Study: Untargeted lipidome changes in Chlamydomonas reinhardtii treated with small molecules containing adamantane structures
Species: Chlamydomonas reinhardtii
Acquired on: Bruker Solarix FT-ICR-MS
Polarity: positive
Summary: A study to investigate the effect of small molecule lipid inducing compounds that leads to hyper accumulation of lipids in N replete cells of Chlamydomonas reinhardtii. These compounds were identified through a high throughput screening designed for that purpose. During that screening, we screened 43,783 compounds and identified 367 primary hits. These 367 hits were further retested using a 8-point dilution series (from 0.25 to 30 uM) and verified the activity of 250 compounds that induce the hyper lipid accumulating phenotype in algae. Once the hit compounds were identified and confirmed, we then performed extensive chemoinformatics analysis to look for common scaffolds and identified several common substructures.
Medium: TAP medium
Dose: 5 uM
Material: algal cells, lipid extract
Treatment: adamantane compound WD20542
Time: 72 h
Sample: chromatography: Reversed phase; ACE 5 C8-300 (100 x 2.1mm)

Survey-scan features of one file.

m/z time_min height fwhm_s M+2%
1940.772 7.23 4.7e6 11 -
1945.000 7.27 2.9e6 9 -
1944.972 7.40 2.9e6 9 -
1924.105 7.42 2.9e6 6 -
646.788 7.42 1.8e6 5 -
1936.563 7.43 5.6e6 17 -
1932.391 7.45 5.2e6 17 -
1928.258 7.47 4.3e6 18 -
1932.416 7.49 5.2e6 20 -
646.254 7.50 2.4e6 5 -
1940.779 7.56 4.4e6 20 -
1924.120 7.56 3.0e6 16 -
1944.989 7.58 2.9e6 16 -
646.261 7.59 2.0e6 6 -
1940.739 7.73 4.6e6 10 -
1936.548 7.74 5.7e6 11 -
1932.400 7.76 5.1e6 35 -
646.234 7.76 2.7e6 4 -
646.199 7.77 2.1e6 4 -
1928.245 7.91 4.3e6 35 -
646.272 7.93 1.8e6 5 -
646.046 8.03 2.0e6 5 -
1924.117 8.14 3.0e6 26 -
645.566 8.19 2.0e6 3 -
646.495 8.19 2.0e6 5 -
1940.778 8.24 4.6e6 24 -
1932.458 8.37 5.0e6 7 -
646.426 8.37 1.8e6 5 -
646.087 8.41 2.9e6 6 -
1928.289 8.44 4.5e6 13 -
1936.621 8.48 5.7e6 13 -
1932.481 8.54 5.1e6 13 -
1924.182 8.60 2.9e6 27 -
646.025 8.61 2.4e6 9 -
645.559 8.61 1.9e6 9 -
645.981 8.64 1.8e6 6 -
646.055 8.70 2.4e6 4 -
1945.061 8.76 3.0e6 30 -
1936.654 8.88 5.5e6 30 -
1932.484 8.89 5.1e6 14 -
646.504 8.91 2.1e6 7 -
646.084 8.92 2.5e6 6 -
646.551 8.92 1.9e6 5 -
645.619 8.92 1.9e6 7 -
646.032 8.97 2.1e6 5 -
645.998 9.02 2.7e6 8 -
1924.154 9.07 2.9e6 12 -
1945.034 9.07 2.8e6 12 -
1928.293 9.11 4.3e6 12 -
645.955 9.17 2.2e6 3 -
1940.856 9.20 4.5e6 13 -
1932.485 9.21 5.0e6 14 -
645.912 9.23 2.4e6 6 -
645.938 9.27 1.8e6 5 -
1928.327 9.31 4.3e6 14 -
645.857 9.33 1.8e6 4 -
1940.825 9.38 4.5e6 13 -
1928.297 9.39 4.3e6 13 -
1924.158 9.40 2.9e6 13 -
645.894 9.43 2.0e6 3 -
645.874 9.43 1.9e6 8 -
1932.455 9.51 5.1e6 13 -
1936.621 9.63 5.7e6 5 -
1924.149 9.63 2.8e6 5 -
1945.026 9.66 2.8e6 5 -
1940.779 9.73 4.4e6 10 -
1924.115 9.74 2.9e6 10 -
1936.586 9.77 5.5e6 10 -
645.892 9.80 2.4e6 3 -
1944.990 9.82 2.8e6 10 -
645.857 9.88 1.9e6 9 -
1944.957 9.91 2.8e6 6 -
1928.263 9.98 4.2e6 13 -
1940.788 10.05 4.5e6 13 -
1932.420 10.07 5.0e6 13 -
1932.378 10.11 5.2e6 25 -
1928.222 10.11 4.4e6 20 -
645.992 10.11 2.3e6 5 -
645.935 10.17 2.5e6 6 -
646.401 10.17 2.0e6 5 -
645.471 10.17 1.8e6 7 -
645.842 10.20 2.6e6 5 -
645.379 10.20 2.1e6 5 -
645.827 10.23 2.3e6 5 -
645.362 10.23 1.8e6 6 -
646.239 10.31 2.0e6 6 -
645.793 10.33 2.5e6 6 -
645.845 10.34 2.3e6 5 -
1940.735 10.46 4.5e6 6 -
1936.486 10.52 5.6e6 36 -
1928.157 10.52 4.3e6 36 -
645.878 10.56 2.2e6 5 -
1924.020 10.62 3.0e6 36 -
645.906 10.65 2.8e6 6 -
645.444 10.65 2.1e6 4 -
646.372 10.65 2.0e6 5 -
764.523 10.66 1.7e6 6 -
1944.885 10.95 2.9e6 47 -
645.672 10.99 1.7e6 4 -
646.172 11.02 1.8e6 3 -
